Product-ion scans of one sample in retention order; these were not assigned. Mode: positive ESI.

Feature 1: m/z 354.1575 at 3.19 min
mass	Abund
89.058	1
103.037	3
103.074	1
151.064	1
155.046	1
177.114	1
192.098	1
203.073	1
233.062	1
239.116	1
291.077	1
352.122	1
352.150	2
354.158	100

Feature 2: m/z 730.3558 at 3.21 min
mass	Abund
613.342	13
614.345	4
671.346	50
672.350	15
673.352	4
727.405	2
730.356	100

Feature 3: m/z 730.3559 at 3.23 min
mass	Abund
613.341	13
614.345	4
671.346	55
672.350	17
673.353	4
727.406	2
730.356	100

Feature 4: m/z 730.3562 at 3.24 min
mass	Abund
613.341	15
614.344	4
671.347	51
672.350	18
673.354	3
727.404	2
730.356	100

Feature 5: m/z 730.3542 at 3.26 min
mass	Abund
613.340	11
614.346	3
671.346	50
672.349	19
673.346	4
727.401	3
730.356	100

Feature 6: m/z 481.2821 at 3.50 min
mass	Abund
89.058	20
103.038	100
133.085	21
147.066	18
151.069	14
173.077	17
177.110	18
191.091	17
195.093	24
217.105	24
235.116	15
261.133	23
479.231	50
479.733	25

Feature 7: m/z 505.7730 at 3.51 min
mass	Abund
89.058	43
103.038	100
133.085	46
147.066	29
173.079	29
177.111	25
188.102	20
195.092	39
217.104	21
239.120	21
261.130	20
305.158	18
497.259	17
505.772	69

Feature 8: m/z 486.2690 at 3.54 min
mass	Abund
87.043	20
89.059	26
103.038	100
103.074	13
131.068	21
133.084	21
146.094	12
147.065	27
168.107	9
177.110	9
184.103	10
206.114	10
207.118	9
221.141	9

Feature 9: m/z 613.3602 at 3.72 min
mass	Abund
89.060	19
103.038	100
124.078	17
131.069	16
133.084	45
177.114	21
191.092	22
195.093	21
235.117	21
261.132	19
283.144	32
604.861	17
611.329	19
613.356	77

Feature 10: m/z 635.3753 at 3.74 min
mass	Abund
87.041	30
89.057	26
103.039	83
124.077	17
133.084	30
147.064	31
177.110	37
191.090	18
221.136	16
305.154	17
627.359	17
629.338	19
633.339	16
635.375	100

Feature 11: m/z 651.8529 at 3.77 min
mass	Abund
87.042	23
89.058	25
103.038	100
133.084	28
147.065	18
151.065	12
173.078	12
177.111	36
191.091	19
207.122	12
217.102	13
235.115	13
239.120	16
279.144	16

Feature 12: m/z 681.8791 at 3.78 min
mass	Abund
80.055	14
89.058	32
103.039	76
133.085	33
151.063	26
163.096	17
188.101	19
191.089	15
235.115	17
670.888	19
673.884	18
679.398	92
679.899	35
681.882	100

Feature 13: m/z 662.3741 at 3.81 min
mass	Abund
87.044	17
89.061	42
103.037	100
117.090	17
124.079	27
133.083	42
175.100	21
177.110	24
184.105	27
191.089	19
235.119	31
250.140	28
659.875	42
660.372	24

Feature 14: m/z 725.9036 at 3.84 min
mass	Abund
87.044	34
102.067	17
103.037	86
131.069	26
133.084	34
147.066	24
162.087	14
178.115	16
235.115	18
691.911	14
715.412	14
723.429	42
723.924	36
725.908	100

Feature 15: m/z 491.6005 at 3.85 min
mass	Abund
80.054	24
87.042	27
89.058	100
102.067	39
103.037	86
124.080	32
133.084	99
146.093	44
151.066	26
173.079	31
177.113	62
221.138	35
239.115	28
489.232	30

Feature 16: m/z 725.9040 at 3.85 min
mass	Abund
89.059	51
103.038	100
117.090	18
133.085	42
146.093	18
147.066	20
151.069	32
192.096	18
221.136	21
250.141	19
272.156	23
717.895	19
723.422	83
723.927	50

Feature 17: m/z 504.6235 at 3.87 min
mass	Abund
80.056	31
87.043	24
89.058	69
103.038	60
103.076	18
124.080	42
131.071	14
133.085	100
134.088	17
146.092	15
155.099	16
173.082	19
177.111	47
239.122	18

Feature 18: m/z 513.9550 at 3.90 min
mass	Abund
87.042	17
89.058	87
103.038	95
124.079	31
133.085	100
151.065	16
166.088	12
168.105	11
173.080	16
177.110	42
195.093	22
217.098	20
221.137	18
283.141	22

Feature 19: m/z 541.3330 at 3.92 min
mass	Abund
89.061	31
103.038	28
133.085	100
144.078	27
173.081	20
177.113	47
199.124	41
210.116	26
215.119	26
217.102	23
221.136	18
237.139	19
243.153	21
535.607	18

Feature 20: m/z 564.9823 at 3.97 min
mass	Abund
89.057	72
102.067	29
103.038	100
117.091	24
133.085	93
175.097	26
177.110	89
195.091	28
215.132	25
217.118	19
221.139	32
235.114	24
250.143	24
261.133	21

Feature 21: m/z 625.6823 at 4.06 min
mass	Abund
245.935	7
247.933	3
287.947	4
289.942	3
331.952	4
393.970	5
413.976	5
475.989	5
477.994	5
540.008	11
558.013	8
622.028	100
623.032	47
624.031	7

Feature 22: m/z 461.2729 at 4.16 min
mass	Abund
133.084	12
161.135	8
193.053	7
212.048	9
278.892	8
341.231	7
383.220	7
389.253	43
401.863	8
410.669	6
414.167	7
451.245	7
459.247	9
461.268	100

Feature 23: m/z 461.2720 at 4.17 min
mass	Abund
89.061	8
131.070	6
146.084	5
188.110	7
204.066	9
258.979	6
289.181	6
334.162	6
370.748	9
389.251	27
390.255	10
433.234	6
449.758	6
461.268	100

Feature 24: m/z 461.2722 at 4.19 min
mass	Abund
79.054	7
133.087	11
151.999	8
185.115	7
205.200	10
289.118	11
353.125	7
364.206	7
385.139	8
387.235	11
389.252	14
425.148	7
449.751	7
461.270	100

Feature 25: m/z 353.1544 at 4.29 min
mass	Abund
98.986	8
117.064	10
124.032	10
151.109	12
175.109	9
230.924	8
233.115	9
235.129	18
286.062	10
293.134	20
293.190	16
332.040	10
351.179	9
353.152	100

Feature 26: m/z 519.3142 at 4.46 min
mass	Abund
132.046	12
146.094	12
158.101	8
299.114	7
320.142	9
411.215	8
429.994	8
431.077	10
431.163	8
447.288	35
448.300	9
453.206	9
462.738	9
519.313	100

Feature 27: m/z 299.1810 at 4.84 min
mass	Abund
81.068	7
95.084	12
117.998	8
121.090	8
125.093	8
135.084	13
151.111	9
187.150	8
193.086	8
209.150	12
240.227	7
257.244	8
279.228	17
299.185	100

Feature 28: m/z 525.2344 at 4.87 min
mass	Abund
144.092	7
204.146	7
243.136	9
266.177	10
266.895	8
304.935	7
322.221	7
429.035	8
465.205	8
466.210	9
466.772	7
487.922	7
522.617	8
525.230	100

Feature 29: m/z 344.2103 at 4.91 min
mass	Abund
111.080	74
136.074	100
234.980	55
261.077	53
291.145	42
317.129	45

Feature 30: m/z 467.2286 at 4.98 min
mass	Abund
115.043	10
133.108	7
147.114	15
171.138	100
199.155	7
326.204	6
391.153	13
392.142	7
407.197	7
409.156	12
432.526	7
453.298	19
465.200	8
467.223	50

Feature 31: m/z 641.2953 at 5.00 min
mass	Abund
111.075	9
124.082	10
129.071	9
132.037	10
210.114	9
264.216	11
343.131	100
344.139	28
363.252	14
584.443	10
621.352	11
630.307	10
638.366	12
639.325	19

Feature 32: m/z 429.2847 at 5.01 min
mass	Abund
133.067	7
133.969	11
171.009	8
209.010	7
211.968	11
243.123	7
269.026	8
373.275	7
390.127	9
393.130	9
397.113	8
403.145	9
427.279	9
429.284	100

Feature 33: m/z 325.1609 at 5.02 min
mass	Abund
81.068	5
98.984	4
123.115	9
124.117	5
146.893	5
232.136	6
243.155	4
261.182	4
263.159	4
265.140	15
266.151	4
296.190	3
323.185	46
325.164	100

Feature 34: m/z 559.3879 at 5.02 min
mass	Abund
89.060	7
133.084	10
143.038	4
171.137	100
172.139	14
173.145	4
177.114	3
541.361	24
559.389	18

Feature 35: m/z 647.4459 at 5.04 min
mass	Abund
133.084	6
171.136	100
172.140	13
177.124	4
188.106	4
222.147	5
305.150	4
343.156	4
397.720	4
585.367	4
629.411	18
629.458	4
630.400	7
643.994	5

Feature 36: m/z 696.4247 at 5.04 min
mass	Abund
96.007	12
142.127	10
146.080	8
171.082	8
171.141	8
343.141	8
379.240	8
403.120	10
524.245	9
593.955	8
675.271	10
693.285	12
694.365	8
696.424	100

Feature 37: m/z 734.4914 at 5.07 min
mass	Abund
82.921	9
124.012	7
171.136	100
173.141	10
257.018	9
409.178	9
523.229	7
534.367	9
608.355	7
624.787	12
696.951	9
705.886	8
729.108	9
734.482	64

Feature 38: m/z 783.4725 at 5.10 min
mass	Abund
117.070	8
303.699	9
352.213	8
438.177	8
479.828	7
495.247	10
560.061	9
601.261	7
626.003	7
695.710	8
776.495	7
781.320	10
781.434	9
783.478	100

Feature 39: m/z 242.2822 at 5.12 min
mass	Abund
81.069	6
97.099	6
99.114	8
117.996	10
123.116	6
137.110	10
177.093	10
196.040	10
242.282	100

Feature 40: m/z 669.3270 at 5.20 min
mass	Abund
79.058	15
89.057	9
177.127	11
185.132	12
211.057	10
291.236	13
295.176	10
343.119	19
357.147	100
358.152	34
359.146	24
532.173	9
650.196	12
669.322	10

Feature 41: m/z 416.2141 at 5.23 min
mass	Abund
119.084	100
120.089	11
135.080	11
136.085	4
253.087	4
387.167	3
416.211	5

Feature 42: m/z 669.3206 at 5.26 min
mass	Abund
89.087	8
175.153	8
269.124	9
323.164	9
340.303	11
343.129	13
357.104	17
357.146	100
358.144	40
359.137	12
375.159	13
391.166	8
544.859	9
571.334	9

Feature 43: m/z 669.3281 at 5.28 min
mass	Abund
131.071	11
175.138	9
225.036	6
253.088	6
327.206	7
343.128	7
357.147	100
358.157	27
359.147	7
439.261	7
559.964	7
570.373	7
598.374	8
667.376	6

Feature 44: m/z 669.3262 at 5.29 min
mass	Abund
131.076	10
221.143	4
277.026	5
284.185	5
336.189	4
337.165	5
340.290	4
343.131	9
357.147	100
358.150	23
359.142	10
375.140	4
563.012	5
571.336	5

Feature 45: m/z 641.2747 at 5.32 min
mass	Abund
143.085	14
145.100	12
155.083	16
195.138	11
260.180	12
309.187	13
330.221	11
339.194	14
399.211	12
503.348	11
581.261	36
582.258	20
639.303	58
641.283	100

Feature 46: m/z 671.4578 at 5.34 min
mass	Abund
131.069	16
133.090	5
233.168	6
357.145	100
358.104	4
358.149	13
359.139	5
375.172	8
377.156	4
421.292	5
567.295	5
627.900	5
657.486	6
658.690	5

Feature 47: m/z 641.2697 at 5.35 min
mass	Abund
157.104	6
184.120	6
199.150	19
200.152	16
279.834	6
400.220	7
459.247	10
460.243	9
461.215	11
521.243	10
581.252	11
582.264	7
617.540	6
639.299	100

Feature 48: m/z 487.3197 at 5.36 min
mass	Abund
83.086	11
121.063	18
145.100	13
148.124	13
187.149	12
247.167	16
277.009	16
294.214	11
298.133	12
400.755	13
421.132	13
422.139	13
444.145	16
487.323	100

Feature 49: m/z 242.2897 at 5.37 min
mass	Abund
77.003	75
123.116	50
147.115	100
183.097	88

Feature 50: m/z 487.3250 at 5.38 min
mass	Abund
82.968	10
185.006	11
216.188	9
235.159	9
293.211	12
323.042	9
357.150	9
406.142	11
413.268	14
419.182	9
421.135	19
444.151	38
485.128	11
487.325	100

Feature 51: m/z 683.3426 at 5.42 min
mass	Abund
152.137	8
309.152	9
321.247	10
335.170	18
346.879	9
357.146	100
358.149	11
371.164	32
372.165	14
472.187	10
621.325	9
659.165	10
660.517	9
681.444	10

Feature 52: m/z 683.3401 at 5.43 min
mass	Abund
103.034	7
177.115	11
271.066	8
272.215	8
327.212	7
335.160	12
353.176	7
357.148	100
358.149	19
371.164	67
372.166	12
388.219	8
623.296	8
681.307	12

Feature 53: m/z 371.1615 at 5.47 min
mass	Abund
95.081	11
103.037	9
143.085	10
211.126	6
249.182	12
249.992	8
269.270	6
277.009	6
279.223	5
311.228	6
346.207	7
355.268	11
369.267	8
371.158	100

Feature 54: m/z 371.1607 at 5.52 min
mass	Abund
109.102	8
135.116	5
153.094	9
169.159	9
211.074	9
215.061	9
243.092	8
279.225	5
325.374	5
327.210	12
328.189	9
333.025	5
346.216	7
371.157	100

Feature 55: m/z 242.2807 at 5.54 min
mass	Abund
83.087	5
85.100	12
149.133	6
181.159	6
242.284	100

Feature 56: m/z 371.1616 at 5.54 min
mass	Abund
123.116	8
163.019	8
229.914	6
247.200	9
280.130	9
309.152	5
309.249	9
331.870	5
346.212	4
348.210	5
355.257	8
369.227	5
369.355	6
371.162	100

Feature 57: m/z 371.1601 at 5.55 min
mass	Abund
120.090	4
125.096	6
249.176	4
253.144	7
269.272	5
276.984	6
310.243	4
328.152	6
329.214	7
346.211	13
369.174	4
369.222	6
369.391	4
371.163	100

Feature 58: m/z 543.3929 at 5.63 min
mass	Abund
89.060	4
199.168	100
200.174	4
227.199	4
525.366	13
526.365	6
543.389	5

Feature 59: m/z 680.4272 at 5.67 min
mass	Abund
89.061	9
133.084	5
141.071	5
145.097	7
201.183	5
227.202	7
248.216	5
561.269	7
566.443	7
601.366	6
621.290	11
677.362	6
678.043	5
680.429	100

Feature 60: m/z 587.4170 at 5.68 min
mass	Abund
89.060	13
157.105	3
159.116	3
199.170	100
200.176	6
202.171	4
227.181	4
287.201	8
465.234	5
569.389	17
584.284	21
585.271	9
585.314	5
587.422	15

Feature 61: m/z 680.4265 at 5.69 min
mass	Abund
145.099	17
169.099	8
184.121	10
227.060	9
300.243	9
359.223	9
381.206	9
398.246	11
441.225	10
600.306	13
621.288	20
673.433	13
677.437	13
680.421	100

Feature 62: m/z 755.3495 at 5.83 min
mass	Abund
95.090	12
145.100	11
159.110	13
515.272	16
573.301	12
634.318	12
636.311	13
693.344	31
694.354	10
695.351	19
696.336	19
753.102	12
753.368	76
755.343	100

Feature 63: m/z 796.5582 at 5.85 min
mass	Abund
135.000	37
155.091	39
190.121	37
313.280	40
371.161	49
454.282	100
455.293	38
457.351	39
560.958	44
647.681	46
751.504	45
785.344	41
792.611	71
793.554	49

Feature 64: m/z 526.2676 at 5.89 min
mass	Abund
89.058	16
133.097	22
147.115	15
161.131	14
203.179	29
285.182	12
345.204	24
405.227	43
465.246	80
466.248	24
511.384	14
523.286	30
524.293	21
526.270	100

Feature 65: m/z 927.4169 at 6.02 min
mass	Abund
131.083	22
168.096	17
169.102	20
171.116	28
197.135	18
687.342	23
704.357	18
805.403	21
826.538	22
847.571	18
865.421	22
867.417	46
868.403	35
925.445	100

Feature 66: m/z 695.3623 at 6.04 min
mass	Abund
133.085	11
145.102	18
397.232	12
455.273	20
457.258	21
513.280	10
575.320	11
635.345	21
635.408	12
636.291	14
637.331	23
638.328	16
693.462	11
695.357	100

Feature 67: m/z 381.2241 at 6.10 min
mass	Abund
83.006	4
85.103	4
107.083	5
127.103	7
165.040	4
185.026	5
319.191	4
321.200	12
339.117	6
341.178	5
341.217	13
359.218	4
363.199	5
381.230	100

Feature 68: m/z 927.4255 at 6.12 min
mass	Abund
159.116	6
167.083	5
305.224	9
507.295	5
525.275	6
567.310	6
685.360	10
687.323	7
747.349	8
807.365	6
867.395	15
868.400	8
925.439	22
927.420	100

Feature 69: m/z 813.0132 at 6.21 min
mass	Abund
89.059	31
133.085	52
144.077	9
177.111	23
221.138	11
247.203	25
248.211	9
265.169	8
273.224	10
291.234	22
407.200	9
810.535	52
811.034	55
813.014	100

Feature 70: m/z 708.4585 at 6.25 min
mass	Abund
87.043	5
89.059	15
133.085	17
165.090	5
177.111	10
199.127	4
221.136	7
243.153	7
247.207	6
705.424	100
705.926	91
706.427	41
706.929	14
708.461	92

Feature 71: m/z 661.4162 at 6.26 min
mass	Abund
89.059	16
121.063	7
133.085	28
177.112	14
227.200	100
228.203	17
247.203	7
291.229	8
641.446	10
650.411	8
658.475	40
658.917	28
659.422	31
659.476	15

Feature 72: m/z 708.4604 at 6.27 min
mass	Abund
87.044	4
89.059	11
121.064	4
133.086	8
177.111	10
221.138	5
243.153	7
265.163	4
291.231	7
705.424	74
705.926	83
706.426	27
706.929	8
708.460	100

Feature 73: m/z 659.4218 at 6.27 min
mass	Abund
89.059	11
133.085	25
177.112	11
221.140	5
227.200	100
228.204	15
247.204	10
291.230	6
641.449	9
642.451	9
650.408	5
656.445	13
656.946	6
659.421	25

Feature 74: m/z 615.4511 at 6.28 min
mass	Abund
89.059	14
133.085	10
177.111	9
221.136	4
227.199	100
228.205	14
291.234	3
597.417	15
598.422	6
606.387	3
612.420	3
615.446	12

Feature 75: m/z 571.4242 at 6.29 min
mass	Abund
89.059	10
133.085	13
177.109	6
221.138	3
227.200	100
228.203	15
291.230	4
553.396	17
554.402	6
562.356	4
571.421	12

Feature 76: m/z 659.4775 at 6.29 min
mass	Abund
89.059	12
133.085	14
177.111	10
221.139	6
227.200	100
228.204	22
247.204	4
291.231	7
641.449	9
650.409	5
650.901	4
656.440	4
656.949	4
659.481	15

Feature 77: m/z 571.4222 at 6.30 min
mass	Abund
89.059	10
133.085	10
177.110	5
227.200	100
228.204	14
553.394	13
554.400	6
571.423	11

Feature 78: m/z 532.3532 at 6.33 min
mass	Abund
85.100	4
89.058	5
121.063	3
133.085	7
149.094	2
165.091	2
199.125	4
221.139	4
247.206	3
331.173	2
529.317	36
529.818	26
530.318	12
532.355	100

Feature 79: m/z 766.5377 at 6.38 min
mass	Abund
87.046	7
89.059	13
121.063	14
133.085	15
165.090	9
175.095	9
177.111	8
247.204	19
273.221	8
291.227	11
749.495	11
750.521	6
763.468	11
766.530	100

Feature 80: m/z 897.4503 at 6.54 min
mass	Abund
477.302	5
597.339	15
655.387	5
657.379	11
717.377	8
777.403	18
835.457	6
837.367	6
837.418	17
838.426	11
894.450	6
894.608	5
895.474	50
897.452	100

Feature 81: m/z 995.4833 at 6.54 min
mass	Abund
143.083	7
159.120	13
212.162	6
661.309	6
695.381	23
735.812	6
755.411	10
815.405	14
875.430	11
876.487	9
932.959	7
936.503	8
937.489	7
995.488	100

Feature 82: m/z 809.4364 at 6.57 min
mass	Abund
199.149	16
309.254	17
451.275	19
509.321	20
571.325	21
572.329	26
631.353	19
689.388	24
749.404	29
750.423	22
751.389	81
752.384	19
805.547	19
809.434	100

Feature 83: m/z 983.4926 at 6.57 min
mass	Abund
117.071	9
562.359	9
564.360	9
681.426	10
741.411	15
861.455	10
863.477	10
911.635	12
921.493	22
923.460	19
980.504	14
981.119	15
981.500	80
983.489	100

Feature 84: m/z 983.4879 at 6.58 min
mass	Abund
147.118	9
183.111	9
621.377	15
681.396	10
683.371	17
743.416	16
803.412	9
804.428	11
863.437	14
921.496	16
923.460	13
979.467	12
981.505	80
983.488	100

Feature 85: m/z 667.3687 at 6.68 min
mass	Abund
89.057	3
149.134	3
347.284	3
487.312	4
547.326	6
548.323	3
605.375	3
607.355	15
608.338	7
663.473	5
664.388	5
664.468	7
665.390	19
667.367	100

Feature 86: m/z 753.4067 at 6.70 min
mass	Abund
253.215	5
453.292	4
513.316	8
573.332	5
631.364	6
633.355	10
691.409	4
693.389	16
694.380	5
750.429	5
750.494	6
751.424	37
751.519	6
753.406	100

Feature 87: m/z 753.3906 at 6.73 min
mass	Abund
89.060	13
133.083	11
135.113	11
511.335	17
513.309	25
573.346	13
574.352	15
633.361	26
691.411	23
693.387	57
694.386	20
749.454	24
751.425	100
751.514	16

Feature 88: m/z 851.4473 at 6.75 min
mass	Abund
88.051	5
133.088	8
291.228	8
393.218	7
551.347	13
611.356	16
671.366	9
731.413	9
733.454	8
791.415	22
792.430	9
847.510	8
848.417	7
851.446	100

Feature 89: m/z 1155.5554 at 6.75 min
mass	Abund
853.454	6
915.477	7
975.485	8
976.501	8
1033.524	15
1035.493	7
1035.563	7
1084.938	7
1095.549	19
1097.577	8
1151.566	9
1151.624	12
1153.573	42
1155.560	100

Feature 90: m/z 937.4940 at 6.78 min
mass	Abund
115.055	74
188.101	65
191.082	46
239.176	62
284.263	54
577.352	66
637.367	65
697.396	54
757.407	100
757.448	95
817.434	99
867.518	46
877.449	62
878.456	67

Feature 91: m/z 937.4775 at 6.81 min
mass	Abund
255.228	5
311.316	5
579.362	5
637.379	10
697.396	17
698.399	7
758.406	5
817.435	5
877.466	11
878.468	9
933.638	6
935.465	7
935.512	8
937.475	100

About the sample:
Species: Homo sapiens
Acquired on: maXis
Study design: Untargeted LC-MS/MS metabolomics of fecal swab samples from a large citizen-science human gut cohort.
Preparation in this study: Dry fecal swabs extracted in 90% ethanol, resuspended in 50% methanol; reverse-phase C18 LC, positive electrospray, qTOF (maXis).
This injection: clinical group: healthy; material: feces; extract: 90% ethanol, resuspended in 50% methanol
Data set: AmericanGut3K dataset
Keywords: Fecal
